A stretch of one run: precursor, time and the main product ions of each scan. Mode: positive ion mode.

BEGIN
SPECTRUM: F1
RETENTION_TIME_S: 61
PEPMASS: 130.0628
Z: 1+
"peak_mz","intensity"
"58.0591","23.0"
"59.0654","26.6"
"72.0770","7.7"
"73.0250","9.8"
"77.0328","100.0"
"78.0254","13.0"
"102.0358","10.3"
"103.0469","85.5"
"104.0401","11.0"
"104.0528","29.0"
END

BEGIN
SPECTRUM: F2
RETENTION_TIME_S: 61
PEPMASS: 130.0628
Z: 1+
"peak_mz","intensity"
"51.0164","65.6"
"58.0587","15.9"
"59.0645","4.5"
"65.0301","5.2"
"77.0317","100.0"
"78.0343","9.3"
"102.0377","5.9"
"103.0483","6.2"
END

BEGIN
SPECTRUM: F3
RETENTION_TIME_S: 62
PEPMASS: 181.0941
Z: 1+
"peak_mz","intensity"
"70.0636","2.0"
"82.0263","0.8"
"84.0390","1.4"
"95.0830","0.7"
"125.0679","5.0"
"128.0438","0.9"
"153.0575","1.1"
"154.0636","2.3"
"155.0615","1.8"
"181.0934","100.0"
END

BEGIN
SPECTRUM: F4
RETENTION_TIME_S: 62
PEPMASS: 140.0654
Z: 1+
"peak_mz","intensity"
"52.9963","20.2"
"60.0407","16.8"
"81.0514","37.2"
"83.0320","14.6"
"95.0602","18.9"
"96.0742","100.0"
"113.0095","27.3"
"113.0373","49.1"
"115.0501","38.4"
"117.0518","16.0"
END

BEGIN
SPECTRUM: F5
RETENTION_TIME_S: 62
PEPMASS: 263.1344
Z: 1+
"peak_mz","intensity"
"89.0548","16.8"
"90.0614","23.1"
"107.0462","20.8"
"120.0782","15.2"
"136.0754","47.1"
"218.0287","18.9"
"218.1206","18.5"
"247.0776","23.9"
"249.1041","29.0"
"263.1349","100.0"
END

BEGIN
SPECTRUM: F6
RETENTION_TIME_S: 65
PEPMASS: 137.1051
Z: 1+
"peak_mz","intensity"
"55.0551","3.2"
"68.0093","4.7"
"81.0515","1.9"
"81.9346","4.5"
"96.0775","13.8"
"97.0638","6.8"
"109.0701","3.4"
"110.0593","1.2"
"122.0810","2.9"
"137.1044","100.0"
END

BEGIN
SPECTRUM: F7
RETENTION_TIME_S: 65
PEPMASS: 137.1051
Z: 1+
"peak_mz","intensity"
"55.0520","15.0"
"68.0457","20.3"
"69.0666","10.7"
"81.0562","15.3"
"94.0629","8.2"
"96.0771","15.6"
"111.0871","10.8"
"113.0356","14.5"
"122.0619","10.7"
"137.1033","100.0"
END

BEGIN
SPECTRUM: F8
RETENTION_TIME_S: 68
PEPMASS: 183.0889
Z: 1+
"peak_mz","intensity"
"115.0482","100.0"
"116.0419","13.6"
"116.0511","8.8"
"128.0530","4.7"
"140.0448","8.4"
"141.0500","8.4"
"142.0562","14.5"
"167.0612","6.3"
"168.0592","22.5"
"181.0688","6.3"
END

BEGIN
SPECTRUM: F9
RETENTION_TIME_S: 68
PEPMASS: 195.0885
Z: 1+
"peak_mz","intensity"
"70.0608","27.2"
"104.0434","21.5"
"124.0760","30.4"
"154.0218","32.7"
"155.0699","26.8"
"167.0655","21.2"
"168.0716","100.0"
"169.0698","52.9"
"178.0540","17.9"
"178.1147","28.5"
END

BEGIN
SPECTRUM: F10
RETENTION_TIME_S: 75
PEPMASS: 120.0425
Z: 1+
"peak_mz","intensity"
"65.0407","8.7"
"80.0502","5.0"
"92.0518","63.5"
"93.0555","11.0"
"95.0654","5.4"
"96.0673","14.1"
"103.0619","4.2"
"105.0585","9.1"
"118.0749","5.1"
"120.0464","100.0"
END

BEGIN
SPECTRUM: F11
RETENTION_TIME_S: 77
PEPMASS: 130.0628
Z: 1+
"peak_mz","intensity"
"62.9950","22.6"
"68.9538","9.2"
"82.1144","20.0"
"103.0204","100.0"
"104.0239","10.8"
"105.0353","11.7"
"128.0232","16.6"
END

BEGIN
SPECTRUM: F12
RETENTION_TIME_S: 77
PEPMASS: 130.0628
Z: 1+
"peak_mz","intensity"
"50.9953","7.9"
"58.0448","9.1"
"60.0527","12.9"
"77.0091","100.0"
"100.9010","7.7"
"102.0108","18.1"
"102.9335","13.7"
"103.0236","88.8"
"106.0300","7.7"
"114.9667","8.5"
END

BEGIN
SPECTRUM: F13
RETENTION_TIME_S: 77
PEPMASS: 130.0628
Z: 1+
"peak_mz","intensity"
"50.9971","100.0"
"58.0387","26.4"
"59.0385","9.3"
"60.0574","8.5"
"77.0094","98.5"
"78.0092","5.9"
"79.0100","5.8"
"79.0228","8.0"
"103.0205","10.1"
"104.0163","14.0"
END

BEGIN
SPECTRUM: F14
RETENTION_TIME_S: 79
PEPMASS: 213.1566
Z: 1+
"peak_mz","intensity"
"55.0263","64.6"
"57.0341","5.1"
"72.0519","100.0"
"91.0219","21.9"
"140.0164","36.1"
"143.0341","12.8"
"167.0329","11.6"
"178.0423","11.3"
END

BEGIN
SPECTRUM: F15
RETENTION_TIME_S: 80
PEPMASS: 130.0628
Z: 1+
"peak_mz","intensity"
"51.0218","35.3"
"76.0311","3.2"
"77.0372","100.0"
"78.0409","19.3"
"102.0440","14.6"
"103.0486","4.9"
"130.0609","4.6"
END

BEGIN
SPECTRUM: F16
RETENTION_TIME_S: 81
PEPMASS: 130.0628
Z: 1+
"peak_mz","intensity"
"51.0220","65.8"
"58.0637","100.0"
"62.0164","9.4"
"77.0376","89.0"
"79.0526","8.7"
"89.0358","5.7"
"102.0438","3.3"
"104.0550","4.4"
END

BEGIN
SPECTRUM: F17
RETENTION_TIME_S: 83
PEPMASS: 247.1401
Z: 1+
"peak_mz","intensity"
"72.0799","15.7"
"79.9309","17.8"
"103.0527","17.6"
"120.0801","97.5"
"140.0468","19.4"
"174.1238","100.0"
"204.1215","13.6"
"219.0660","16.2"
"232.0227","13.0"
"233.0995","15.1"
END

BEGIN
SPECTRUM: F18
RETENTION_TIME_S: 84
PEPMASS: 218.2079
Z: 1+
"peak_mz","intensity"
"57.0689","6.7"
"59.0466","7.9"
"84.0790","7.1"
"88.0824","4.0"
"113.0705","4.4"
"115.0426","7.9"
"160.0629","4.4"
"177.0530","5.4"
"202.0219","5.1"
"218.2085","100.0"
END

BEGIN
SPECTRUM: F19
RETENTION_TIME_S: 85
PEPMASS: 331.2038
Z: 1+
"peak_mz","intensity"
"100.0730","9.4"
"106.0716","5.2"
"129.0998","6.6"
"190.1275","6.2"
"236.1150","4.4"
"243.0747","8.7"
"257.9373","4.3"
"271.1301","6.4"
"316.1050","5.8"
"331.2056","100.0"
END

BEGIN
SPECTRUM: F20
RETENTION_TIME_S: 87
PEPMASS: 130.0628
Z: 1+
"peak_mz","intensity"
"51.0227","31.2"
"53.0356","4.1"
"58.0651","19.2"
"59.9266","3.4"
"77.0381","100.0"
"78.0409","12.5"
"90.0441","10.0"
"91.0505","4.1"
"102.0506","6.1"
"130.0626","6.8"
END

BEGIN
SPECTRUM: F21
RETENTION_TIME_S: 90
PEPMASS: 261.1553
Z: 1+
"peak_mz","intensity"
"69.0409","11.7"
"86.0649","84.9"
"91.0248","10.6"
"105.0384","7.6"
"113.0000","8.5"
"120.0469","100.0"
"121.0502","11.6"
"188.1064","66.7"
"189.1093","10.2"
"233.1280","9.5"
END

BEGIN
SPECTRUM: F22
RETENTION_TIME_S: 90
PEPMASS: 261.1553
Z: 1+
"peak_mz","intensity"
"69.0408","49.8"
"77.0091","23.5"
"86.0650","46.9"
"87.0683","15.1"
"91.0233","22.0"
"103.0224","47.0"
"104.0203","15.5"
"105.0357","15.3"
"115.0592","14.8"
"120.0471","100.0"
END

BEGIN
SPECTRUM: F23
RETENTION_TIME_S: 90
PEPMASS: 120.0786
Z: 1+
"peak_mz","intensity"
"77.0068","33.2"
"80.0214","11.0"
"81.9068","7.0"
"91.0225","9.1"
"93.0391","23.6"
"103.0215","100.0"
"104.0177","10.7"
"105.0379","13.8"
END

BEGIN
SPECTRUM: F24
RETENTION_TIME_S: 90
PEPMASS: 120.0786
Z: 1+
"peak_mz","intensity"
"50.9959","8.5"
"66.0112","10.1"
"67.0248","15.1"
"77.0086","92.5"
"91.0222","23.9"
"93.0369","17.5"
"94.0075","30.3"
"103.0212","100.0"
"104.0270","23.4"
"118.0284","10.6"
END

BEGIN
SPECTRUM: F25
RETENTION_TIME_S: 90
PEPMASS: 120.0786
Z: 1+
"peak_mz","intensity"
"50.9970","100.0"
"53.0124","18.5"
"65.0095","15.8"
"67.0012","15.9"
"77.0092","75.1"
"78.0119","18.7"
"91.0230","9.1"
"92.0255","10.0"
"103.0238","6.0"
"118.0316","6.4"
END

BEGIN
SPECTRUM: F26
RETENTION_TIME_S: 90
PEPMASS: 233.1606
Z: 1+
"peak_mz","intensity"
"69.0405","51.2"
"85.0313","16.8"
"86.0631","45.7"
"105.0365","34.1"
"108.0434","22.2"
"120.0468","100.0"
"151.0842","18.8"
"179.0802","32.3"
"188.1069","95.0"
"189.1087","63.3"
END

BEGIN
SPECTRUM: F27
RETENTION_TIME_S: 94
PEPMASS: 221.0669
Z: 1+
"peak_mz","intensity"
"113.0193","2.8"
"124.1190","3.6"
"149.0940","3.4"
"150.0996","1.9"
"163.0409","4.8"
"165.0481","1.6"
"175.0746","3.2"
"195.0921","4.8"
"195.1426","2.2"
"221.0690","100.0"
END

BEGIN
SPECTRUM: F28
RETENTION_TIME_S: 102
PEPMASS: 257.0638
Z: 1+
"peak_mz","intensity"
"51.9424","45.1"
"104.9682","28.2"
"124.1060","29.6"
"138.0512","42.3"
"140.0693","100.0"
"144.0628","32.5"
"151.0453","33.7"
"174.1302","21.5"
"202.1311","33.2"
"213.1159","24.2"
END

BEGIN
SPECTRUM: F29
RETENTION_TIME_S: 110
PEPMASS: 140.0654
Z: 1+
"peak_mz","intensity"
"53.0007","6.7"
"57.0691","7.8"
"68.0552","8.4"
"70.9553","4.9"
"85.0627","9.6"
"93.0692","4.8"
"96.0782","58.4"
"97.0802","8.2"
"114.9487","8.5"
"140.0677","100.0"
END

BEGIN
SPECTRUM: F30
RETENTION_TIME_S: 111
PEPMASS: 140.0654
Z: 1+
"peak_mz","intensity"
"55.0521","43.1"
"55.9378","20.7"
"65.0367","43.3"
"68.9335","20.4"
"89.0380","100.0"
"90.0343","55.1"
"92.0540","24.5"
"95.0471","79.5"
"96.0773","19.7"
"114.0327","22.6"
END

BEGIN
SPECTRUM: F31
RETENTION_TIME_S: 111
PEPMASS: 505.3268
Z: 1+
"peak_mz","intensity"
"206.0777","6.2"
"284.1343","2.1"
"443.2705","7.8"
"474.1983","3.9"
"476.3058","3.3"
"478.2427","1.7"
"505.3303","100.0"
END

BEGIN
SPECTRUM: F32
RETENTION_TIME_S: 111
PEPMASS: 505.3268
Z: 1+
"peak_mz","intensity"
"154.0811","12.4"
"161.0599","22.7"
"291.0967","7.1"
"309.0480","6.4"
"315.1127","7.9"
"327.2033","31.7"
"368.1465","5.8"
"432.1857","6.3"
"449.0318","14.7"
"505.3332","100.0"
END

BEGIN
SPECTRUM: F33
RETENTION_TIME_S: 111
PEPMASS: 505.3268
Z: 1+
"peak_mz","intensity"
"73.0496","22.4"
"109.0969","9.9"
"164.0887","14.8"
"280.1310","21.6"
"292.0739","11.2"
"343.2388","20.9"
"345.1345","18.0"
"431.0583","9.6"
"431.2705","23.4"
"505.3314","100.0"
END

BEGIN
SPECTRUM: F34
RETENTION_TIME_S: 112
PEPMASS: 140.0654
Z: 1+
"peak_mz","intensity"
"52.9978","4.7"
"70.9577","4.2"
"83.9404","4.9"
"84.9565","5.0"
"96.0774","89.1"
"97.0780","7.7"
"98.0566","4.2"
"98.9757","4.0"
"123.0799","9.4"
"140.0682","100.0"
END

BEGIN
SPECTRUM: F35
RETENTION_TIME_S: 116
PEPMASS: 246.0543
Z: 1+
"peak_mz","intensity"
"88.0355","4.6"
"105.0750","6.3"
"133.8736","1.8"
"137.0977","2.3"
"145.0474","3.4"
"149.0012","1.7"
"203.1356","4.5"
"218.0315","1.7"
"220.0161","1.7"
"246.0576","100.0"
END

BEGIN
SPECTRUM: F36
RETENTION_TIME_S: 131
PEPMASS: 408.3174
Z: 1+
"peak_mz","intensity"
"71.0509","7.7"
"71.0829","6.2"
"107.0822","9.7"
"158.0657","7.6"
"195.0954","4.7"
"372.3420","9.9"
"373.1847","12.4"
"374.3464","7.7"
"391.2357","6.5"
"408.3210","100.0"
END

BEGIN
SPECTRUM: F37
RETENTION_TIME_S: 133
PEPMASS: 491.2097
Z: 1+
"peak_mz","intensity"
"247.1412","5.2"
"295.1452","9.3"
"346.2135","11.0"
"394.2148","4.7"
"435.1499","6.8"
"448.2556","4.1"
"465.2776","4.1"
"466.2990","4.3"
"475.2310","5.3"
"491.2128","100.0"
END

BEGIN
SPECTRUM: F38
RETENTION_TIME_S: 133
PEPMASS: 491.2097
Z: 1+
"peak_mz","intensity"
"72.0792","30.1"
"120.0799","30.4"
"199.1445","51.4"
"295.1478","27.5"
"301.1862","23.7"
"346.2119","28.7"
"391.1592","90.2"
"435.1526","100.0"
"436.1555","47.4"
"491.2159","95.3"
END

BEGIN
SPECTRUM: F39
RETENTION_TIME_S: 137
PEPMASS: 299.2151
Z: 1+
"peak_mz","intensity"
"240.2614","11.0"
"282.2756","100.0"
"283.2952","9.0"
"284.0988","6.5"
END

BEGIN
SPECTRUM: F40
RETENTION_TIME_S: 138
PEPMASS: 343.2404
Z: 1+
"peak_mz","intensity"
"73.0646","41.4"
"102.0930","41.5"
"172.9554","59.4"
"177.0636","24.8"
"211.1825","42.5"
"220.1749","35.4"
"282.0505","25.6"
"315.1672","37.0"
"329.2477","32.2"
"343.2397","100.0"
END

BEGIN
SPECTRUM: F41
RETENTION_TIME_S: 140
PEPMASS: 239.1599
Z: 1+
"peak_mz","intensity"
"57.0679","4.9"
"71.0837","7.9"
"85.1066","4.1"
"113.0594","2.7"
"121.0993","2.7"
"126.0225","5.2"
"156.0737","3.1"
"221.9845","1.3"
"239.1638","100.0"
END

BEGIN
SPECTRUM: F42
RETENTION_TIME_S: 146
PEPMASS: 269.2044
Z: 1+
"peak_mz","intensity"
"71.0893","6.2"
"118.0637","3.8"
"145.0991","8.8"
"242.2495","18.5"
"269.2070","100.0"
END

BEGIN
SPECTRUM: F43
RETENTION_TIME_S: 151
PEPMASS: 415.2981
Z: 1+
"peak_mz","intensity"
"133.0259","18.2"
"415.2995","100.0"
END

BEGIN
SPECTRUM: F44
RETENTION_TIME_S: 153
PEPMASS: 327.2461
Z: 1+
"peak_mz","intensity"
"325.3261","100.0"
END

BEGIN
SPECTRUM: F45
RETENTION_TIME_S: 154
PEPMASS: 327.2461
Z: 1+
"peak_mz","intensity"
"179.1069","87.2"
"268.3196","70.5"
"312.3493","100.0"
END

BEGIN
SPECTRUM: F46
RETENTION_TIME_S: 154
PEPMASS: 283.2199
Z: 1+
"peak_mz","intensity"
"55.0687","55.4"
"62.0775","100.0"
"96.1114","27.5"
"183.1689","8.0"
"184.0863","28.8"
"268.3284","47.9"
END

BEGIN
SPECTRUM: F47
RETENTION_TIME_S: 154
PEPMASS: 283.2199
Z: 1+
"peak_mz","intensity"
"57.0859","72.0"
"58.0829","100.0"
"59.0483","17.5"
"69.0867","20.8"
"71.1013","30.5"
"115.0729","59.9"
"215.1374","28.8"
END

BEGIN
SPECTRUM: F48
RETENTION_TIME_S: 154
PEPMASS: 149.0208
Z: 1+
"peak_mz","intensity"
"65.0550","28.9"
"66.0602","6.7"
"79.0774","17.9"
"93.0520","100.0"
"94.0545","3.3"
"121.0452","24.2"
END

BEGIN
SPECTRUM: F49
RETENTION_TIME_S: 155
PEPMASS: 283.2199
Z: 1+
"peak_mz","intensity"
"89.0569","7.5"
"91.0554","11.9"
"133.0863","9.6"
"177.1168","38.3"
"214.0811","9.0"
"283.2206","100.0"
END

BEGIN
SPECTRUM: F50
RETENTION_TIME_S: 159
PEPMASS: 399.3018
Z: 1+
"peak_mz","intensity"
"83.0524","1.2"
"178.1136","1.1"
"283.2659","1.1"
"386.2231","0.6"
"399.3074","100.0"
END

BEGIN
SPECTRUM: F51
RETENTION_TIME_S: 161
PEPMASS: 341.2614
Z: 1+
"peak_mz","intensity"
"70.0653","10.5"
"75.0250","14.0"
"88.0772","26.2"
"106.0836","27.0"
"281.0635","2.6"
"288.1701","5.1"
"295.1844","14.0"
"341.2636","100.0"
END

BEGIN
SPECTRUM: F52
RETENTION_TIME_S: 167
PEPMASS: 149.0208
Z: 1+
"peak_mz","intensity"
"95.0842","12.4"
"105.0669","5.2"
"121.0248","21.4"
"122.0331","19.2"
"133.0984","2.6"
"149.0224","100.0"
END

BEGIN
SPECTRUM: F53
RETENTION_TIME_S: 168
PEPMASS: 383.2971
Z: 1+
"peak_mz","intensity"
"148.0970","7.9"
"149.0981","8.2"
"231.0767","9.8"
"295.2552","10.2"
"326.2997","17.6"
"344.3111","11.2"
"345.2463","7.1"
"348.2927","8.9"
"368.3121","9.0"
"383.2994","100.0"
END

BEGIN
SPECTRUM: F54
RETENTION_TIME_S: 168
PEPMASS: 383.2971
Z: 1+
"peak_mz","intensity"
"97.0608","14.5"
"122.0947","26.8"
"129.0944","18.8"
"147.0785","13.1"
"184.9766","12.9"
"283.2574","25.1"
"295.2624","15.4"
"324.3200","16.7"
"326.3000","44.7"
"383.2971","100.0"
END

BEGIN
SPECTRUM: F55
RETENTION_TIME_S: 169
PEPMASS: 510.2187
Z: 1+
"peak_mz","intensity"
"71.0852","8.3"
"73.0270","7.9"
"86.0986","14.6"
"256.2767","9.5"
"257.2672","9.1"
"272.2589","11.0"
"272.2857","8.2"
"283.1806","11.8"
"420.2574","9.4"
"510.2220","100.0"
END

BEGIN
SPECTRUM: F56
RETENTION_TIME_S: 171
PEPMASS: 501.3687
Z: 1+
"peak_mz","intensity"
"165.0913","12.0"
"283.2576","17.7"
"337.2873","13.8"
"416.2973","4.6"
"443.2327","19.2"
"484.3352","11.8"
"485.3517","13.1"
"487.3308","31.0"
"499.3818","5.5"
"501.3737","100.0"
END

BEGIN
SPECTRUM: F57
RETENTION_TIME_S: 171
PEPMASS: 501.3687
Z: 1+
"peak_mz","intensity"
"69.0675","41.6"
"89.0571","30.7"
"133.0861","39.4"
"233.0585","40.4"
"255.2344","18.0"
"258.2485","21.9"
"283.2617","56.7"
"284.2654","88.9"
"299.1176","23.9"
"501.3678","100.0"
END

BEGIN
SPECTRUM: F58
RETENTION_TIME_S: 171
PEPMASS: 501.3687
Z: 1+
"peak_mz","intensity"
"87.0441","41.7"
"89.0577","53.0"
"96.0878","47.3"
"133.0973","36.7"
"283.2611","49.0"
"284.2626","51.6"
"389.2934","48.2"
"399.2285","45.5"
"401.0041","32.5"
"501.3656","100.0"
END

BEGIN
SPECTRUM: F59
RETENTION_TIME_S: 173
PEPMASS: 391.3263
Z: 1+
"peak_mz","intensity"
"57.0668","3.1"
"81.0184","9.5"
"94.0251","3.7"
"178.1182","3.5"
"262.1719","14.3"
"263.1779","3.4"
"277.2030","5.0"
"374.2977","7.0"
"375.3010","2.9"
"391.3299","100.0"
END

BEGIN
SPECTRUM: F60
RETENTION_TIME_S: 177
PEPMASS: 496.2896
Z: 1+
"peak_mz","intensity"
"70.0646","8.6"
"496.2941","100.0"
END

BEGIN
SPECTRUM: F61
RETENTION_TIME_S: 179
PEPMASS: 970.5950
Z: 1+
"peak_mz","intensity"
"356.9238","25.9"
"496.2862","19.6"
"497.3122","54.1"
"970.5938","100.0"
END

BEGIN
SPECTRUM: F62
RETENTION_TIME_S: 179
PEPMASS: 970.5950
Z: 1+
"peak_mz","intensity"
"101.1001","35.7"
"157.1188","27.9"
"355.3411","12.5"
"409.2787","20.5"
"496.2827","58.3"
"497.2994","100.0"
"498.3139","12.8"
"684.9446","37.2"
"964.2440","12.9"
"970.5882","53.0"
END

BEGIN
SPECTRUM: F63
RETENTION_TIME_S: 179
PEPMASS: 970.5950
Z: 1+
"peak_mz","intensity"
"55.0518","29.2"
"117.0925","23.7"
"175.1315","15.3"
"257.1943","76.1"
"496.2874","100.0"
"497.2944","78.8"
"498.2878","20.0"
"703.3361","23.8"
"805.6417","20.5"
"924.5671","16.8"
END

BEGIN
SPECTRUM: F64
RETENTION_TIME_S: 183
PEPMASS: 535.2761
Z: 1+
"peak_mz","intensity"
"59.0608","1.6"
"95.0428","1.5"
"256.2571","1.4"
"268.2220","3.8"
"318.2770","2.1"
"325.3264","1.4"
"341.3444","1.7"
"367.1913","2.3"
"499.3963","1.8"
"535.2818","100.0"
END

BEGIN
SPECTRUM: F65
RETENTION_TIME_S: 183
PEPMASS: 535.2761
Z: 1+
"peak_mz","intensity"
"85.0642","34.4"
"108.0752","26.2"
"109.0995","33.7"
"123.1164","10.5"
"172.9505","11.6"
"256.2618","100.0"
"257.2600","20.3"
"281.2454","21.7"
"309.2721","23.4"
"356.2434","14.1"
END

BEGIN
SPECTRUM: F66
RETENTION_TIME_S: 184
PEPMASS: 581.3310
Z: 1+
"peak_mz","intensity"
"206.1173","3.1"
"281.3076","2.5"
"413.7287","2.8"
"508.2425","1.8"
"565.4349","7.8"
"581.3320","100.0"
END

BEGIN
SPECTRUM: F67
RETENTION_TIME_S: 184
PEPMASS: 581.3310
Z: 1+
"peak_mz","intensity"
"117.0894","18.1"
"177.1186","17.8"
"275.1743","19.5"
"385.2027","37.5"
"395.3804","16.5"
"433.2511","33.1"
"445.2419","18.7"
"464.2811","18.1"
"477.9500","22.4"
"581.3364","100.0"
END

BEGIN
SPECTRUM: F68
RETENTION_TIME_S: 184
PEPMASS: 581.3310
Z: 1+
"peak_mz","intensity"
"57.0689","57.3"
"83.0835","91.9"
"85.0842","60.1"
"175.1037","75.7"
"212.2338","94.4"
"283.2627","100.0"
"311.3040","76.5"
"327.3037","82.6"
"338.3354","86.8"
"362.3137","94.9"
END

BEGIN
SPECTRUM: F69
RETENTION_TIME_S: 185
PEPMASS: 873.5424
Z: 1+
"peak_mz","intensity"
"59.0478","30.9"
"81.0338","20.6"
"198.1160","13.8"
"292.2246","23.2"
"574.0491","10.1"
"578.1240","4.4"
"619.8986","11.4"
"716.4465","11.8"
"737.4233","1.7"
"873.5461","100.0"
END

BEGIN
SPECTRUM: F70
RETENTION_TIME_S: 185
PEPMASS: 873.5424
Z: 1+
"peak_mz","intensity"
"59.0479","100.0"
"99.0855","39.6"
"117.0883","46.8"
"147.1084","37.8"
"158.1228","46.6"
"327.8913","53.7"
"595.3765","49.9"
"604.5422","49.7"
"633.9193","46.7"
"873.5489","61.2"
END

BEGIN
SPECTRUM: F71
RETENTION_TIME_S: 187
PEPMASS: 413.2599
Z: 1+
"peak_mz","intensity"
"79.5635","51.8"
"189.0207","100.0"
"305.2523","67.1"
END

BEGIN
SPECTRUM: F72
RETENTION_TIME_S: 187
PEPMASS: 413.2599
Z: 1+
"peak_mz","intensity"
"132.1051","15.2"
"301.1420","28.2"
"360.1780","6.6"
"367.4260","14.4"
"413.2657","100.0"
END

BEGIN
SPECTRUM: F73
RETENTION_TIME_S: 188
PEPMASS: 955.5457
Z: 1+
"peak_mz","intensity"
"90.0900","6.2"
"557.3812","4.7"
"686.8018","5.8"
"887.5657","17.2"
"888.5685","34.0"
"888.6189","6.1"
"909.5545","14.5"
"910.5529","11.3"
"946.7563","4.8"
"955.5542","100.0"
END

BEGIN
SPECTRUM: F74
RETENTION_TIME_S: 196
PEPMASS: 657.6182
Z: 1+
"peak_mz","intensity"
"150.0836","0.9"
"467.3662","0.8"
"654.5480","0.5"
"657.6224","100.0"
END

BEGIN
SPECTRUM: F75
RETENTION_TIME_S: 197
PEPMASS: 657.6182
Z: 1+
"peak_mz","intensity"
"233.1556","1.6"
"283.2708","1.4"
"327.3345","1.4"
"377.3107","1.3"
"379.2474","1.2"
"389.2583","1.1"
"421.2653","2.6"
"620.5529","1.1"
"653.8846","1.3"
"657.6247","100.0"
END

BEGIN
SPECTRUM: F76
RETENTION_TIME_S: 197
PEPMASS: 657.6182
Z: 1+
"peak_mz","intensity"
"83.0812","3.0"
"184.2059","2.4"
"224.0207","2.5"
"257.2609","3.0"
"304.2544","2.9"
"340.3491","2.1"
"411.3060","3.0"
"595.5046","1.8"
"613.5566","3.2"
"657.6257","100.0"
END

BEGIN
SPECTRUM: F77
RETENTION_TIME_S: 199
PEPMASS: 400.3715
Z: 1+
"peak_mz","intensity"
"71.0482","5.8"
"71.0838","3.4"
"83.0869","4.1"
"311.2927","100.0"
"312.2969","32.9"
"312.3391","3.2"
"313.3008","6.1"
END

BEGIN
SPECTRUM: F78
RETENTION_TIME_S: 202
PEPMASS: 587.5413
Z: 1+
"peak_mz","intensity"
"506.8733","1.0"
"587.5499","100.0"
END

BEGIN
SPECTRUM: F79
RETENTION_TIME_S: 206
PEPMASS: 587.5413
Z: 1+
"peak_mz","intensity"
"583.3975","2.6"
"587.5482","100.0"
END

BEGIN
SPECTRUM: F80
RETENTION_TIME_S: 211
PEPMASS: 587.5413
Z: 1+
"peak_mz","intensity"
"57.0673","4.8"
"102.0897","4.9"
"109.1000","4.6"
"121.0649","4.4"
"256.2600","16.2"
"271.1530","6.5"
"310.2976","4.4"
"446.4270","5.2"
"478.4924","6.9"
"587.5466","100.0"
END

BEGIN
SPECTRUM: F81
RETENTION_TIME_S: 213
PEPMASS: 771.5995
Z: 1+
"peak_mz","intensity"
"476.4987","1.1"
"487.3425","2.6"
"489.3407","2.8"
"515.3770","1.9"
"568.7758","0.8"
"596.9564","0.9"
"599.5112","0.9"
"728.7985","0.7"
"769.0313","1.7"
"771.6077","100.0"
END

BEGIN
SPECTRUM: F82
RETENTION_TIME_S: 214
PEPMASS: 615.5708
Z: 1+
"peak_mz","intensity"
"81.0287","1.0"
"107.0859","2.4"
"291.2110","0.7"
"489.3778","1.6"
"549.2783","0.7"
"577.3784","0.9"
"586.4598","0.8"
"611.8160","1.4"
"611.9968","0.8"
"615.5776","100.0"
END

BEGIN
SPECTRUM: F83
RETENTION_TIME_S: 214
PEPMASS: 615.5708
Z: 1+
"peak_mz","intensity"
"87.0428","4.0"
"88.9871","1.7"
"194.2407","1.4"
"204.1219","1.4"
"268.2682","2.5"
"331.1873","3.0"
"332.1827","4.1"
"376.2578","2.6"
"377.2632","1.3"
"615.5793","100.0"
END

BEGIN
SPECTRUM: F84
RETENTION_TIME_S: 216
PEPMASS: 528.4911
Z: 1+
"peak_mz","intensity"
"104.9979","2.7"
"256.2650","1.4"
"283.2628","16.8"
"284.2820","1.9"
"284.7289","1.3"
"311.3020","2.8"
"432.8718","1.6"
"478.4521","0.9"
"526.9548","0.6"
"528.4957","100.0"
END

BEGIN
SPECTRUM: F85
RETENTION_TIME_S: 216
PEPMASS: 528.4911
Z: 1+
"peak_mz","intensity"
"69.0719","3.1"
"255.2264","4.6"
"283.2628","100.0"
"284.2684","12.4"
"311.2960","5.2"
"528.4954","49.6"
END

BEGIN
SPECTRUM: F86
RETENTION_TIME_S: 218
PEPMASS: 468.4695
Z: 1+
"peak_mz","intensity"
"90.9816","3.7"
"95.0876","1.6"
"131.0680","1.2"
"202.2191","3.1"
"212.2341","2.1"
"230.2477","19.9"
"231.2495","2.8"
"283.2723","3.5"
"423.3189","1.0"
"468.4742","100.0"
END

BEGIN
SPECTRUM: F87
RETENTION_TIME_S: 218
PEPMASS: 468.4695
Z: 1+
"peak_mz","intensity"
"202.2156","15.2"
"212.2382","34.2"
"230.2469","100.0"
"231.2504","12.3"
"265.9673","4.2"
"468.4753","61.1"
END

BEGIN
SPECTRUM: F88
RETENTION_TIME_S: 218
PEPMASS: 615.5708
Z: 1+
"peak_mz","intensity"
"81.0266","3.0"
"85.0979","2.8"
"87.0435","2.1"
"133.0833","2.8"
"149.1279","2.4"
"295.2644","2.6"
"354.3781","2.2"
"394.2463","1.9"
"578.4163","2.0"
"615.5783","100.0"
END

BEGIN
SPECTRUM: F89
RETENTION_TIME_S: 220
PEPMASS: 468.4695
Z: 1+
"peak_mz","intensity"
"57.0668","11.3"
"62.0617","9.6"
"73.0262","16.5"
"230.2478","100.0"
"231.2462","29.3"
"265.9623","7.0"
"283.2603","10.6"
"308.6837","10.2"
"422.3447","9.8"
"423.3474","5.0"
END

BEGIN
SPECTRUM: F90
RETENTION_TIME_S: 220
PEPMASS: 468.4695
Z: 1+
"peak_mz","intensity"
"71.0831","3.9"
"202.2159","5.4"
"212.2355","17.6"
"230.2471","100.0"
"231.2503","19.8"
"283.2594","8.3"
END

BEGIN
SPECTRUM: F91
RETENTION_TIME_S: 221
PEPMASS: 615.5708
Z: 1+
"peak_mz","intensity"
"123.0791","1.8"
"323.0447","1.3"
"355.3596","1.2"
"357.0580","1.5"
"359.0543","1.9"
"360.0629","1.4"
"397.3751","1.7"
"435.2617","1.8"
"455.3272","2.5"
"615.5795","100.0"
END

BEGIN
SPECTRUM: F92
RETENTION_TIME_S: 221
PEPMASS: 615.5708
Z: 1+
"peak_mz","intensity"
"127.0729","2.8"
"204.1334","3.5"
"351.3415","2.5"
"357.0573","2.2"
"360.0573","2.9"
"377.2797","2.0"
"420.0194","2.6"
"547.3281","2.6"
"583.1017","2.7"
"615.5762","100.0"
END

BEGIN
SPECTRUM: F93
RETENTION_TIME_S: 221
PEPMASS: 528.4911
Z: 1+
"peak_mz","intensity"
"81.0700","5.6"
"170.0276","1.9"
"242.2834","1.3"
"283.2617","18.5"
"303.1949","1.6"
"311.3071","3.6"
"312.3031","0.9"
"475.2462","1.1"
"502.7780","1.6"
"528.4984","100.0"
END

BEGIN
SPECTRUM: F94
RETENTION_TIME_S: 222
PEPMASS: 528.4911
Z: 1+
"peak_mz","intensity"
"57.0713","3.8"
"283.2625","100.0"
"284.2689","14.1"
"285.2687","6.6"
"311.2968","3.3"
"483.1359","3.2"
END

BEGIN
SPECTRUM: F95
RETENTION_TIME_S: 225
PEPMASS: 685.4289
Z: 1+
"peak_mz","intensity"
"656.4600","0.7"
"685.4376","100.0"
END

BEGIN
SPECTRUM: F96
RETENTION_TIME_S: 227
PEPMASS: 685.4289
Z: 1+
"peak_mz","intensity"
"685.4373","100.0"
"685.6521","0.7"
END

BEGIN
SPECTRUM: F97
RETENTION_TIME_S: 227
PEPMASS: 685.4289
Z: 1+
"peak_mz","intensity"
"685.2917","0.5"
"685.4386","100.0"
"685.5959","0.6"
END

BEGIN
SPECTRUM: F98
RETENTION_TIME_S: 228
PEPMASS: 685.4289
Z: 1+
"peak_mz","intensity"
"685.4377","100.0"
END

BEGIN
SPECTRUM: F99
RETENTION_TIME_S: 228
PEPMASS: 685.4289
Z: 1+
"peak_mz","intensity"
"619.0068","0.7"
"685.4366","100.0"
END

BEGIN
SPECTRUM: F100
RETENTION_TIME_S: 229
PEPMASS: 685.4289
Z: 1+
"peak_mz","intensity"
"550.4128","0.6"
"685.4379","100.0"
END

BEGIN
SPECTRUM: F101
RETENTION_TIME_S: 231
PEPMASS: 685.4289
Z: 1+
"peak_mz","intensity"
"685.4360","100.0"
"685.5369","1.2"
"685.5776","1.4"
END

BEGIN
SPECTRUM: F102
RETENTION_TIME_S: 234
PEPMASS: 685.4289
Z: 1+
"peak_mz","intensity"
"342.8588","0.7"
"685.4382","100.0"
END

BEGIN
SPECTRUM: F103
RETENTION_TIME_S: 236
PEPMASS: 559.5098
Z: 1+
"peak_mz","intensity"
"559.5194","100.0"
"559.7531","0.5"
END

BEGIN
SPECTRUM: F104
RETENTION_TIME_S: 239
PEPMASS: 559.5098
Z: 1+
"peak_mz","intensity"
"303.0674","18.8"
"559.5173","100.0"
END

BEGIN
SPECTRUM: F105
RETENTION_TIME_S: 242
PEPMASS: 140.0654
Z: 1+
"peak_mz","intensity"
"53.0005","3.6"
"81.0546","2.0"
"96.0777","41.3"
"96.9251","3.6"
"97.0730","3.3"
"97.9232","3.1"
"100.9604","2.2"
"110.9591","3.6"
"112.0882","4.1"
"140.0684","100.0"
END

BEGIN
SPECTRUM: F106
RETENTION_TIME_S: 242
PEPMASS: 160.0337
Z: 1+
"peak_mz","intensity"
"60.0796","5.6"
"116.0469","100.0"
"117.0509","10.9"
"145.9654","5.8"
END

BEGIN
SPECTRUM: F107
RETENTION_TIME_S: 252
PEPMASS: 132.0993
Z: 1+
"peak_mz","intensity"
"51.9365","4.2"
"53.0396","4.2"
"53.9380","10.4"
"56.0510","4.9"
"58.0642","100.0"
"59.0687","10.9"
"62.9276","11.3"
"63.9266","4.2"
"90.9029","7.3"
"92.9006","5.0"
END

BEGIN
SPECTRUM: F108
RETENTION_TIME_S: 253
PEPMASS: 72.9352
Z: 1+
"peak_mz","intensity"
"55.9356","62.2"
"56.9433","100.0"
"60.0745","17.7"
"72.9381","34.8"
END

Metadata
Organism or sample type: Antarctic bacteria
Mass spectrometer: Agilent QTOF
Medium: R2YE
Treatment: sodium nitroprusside (SNP)
Title: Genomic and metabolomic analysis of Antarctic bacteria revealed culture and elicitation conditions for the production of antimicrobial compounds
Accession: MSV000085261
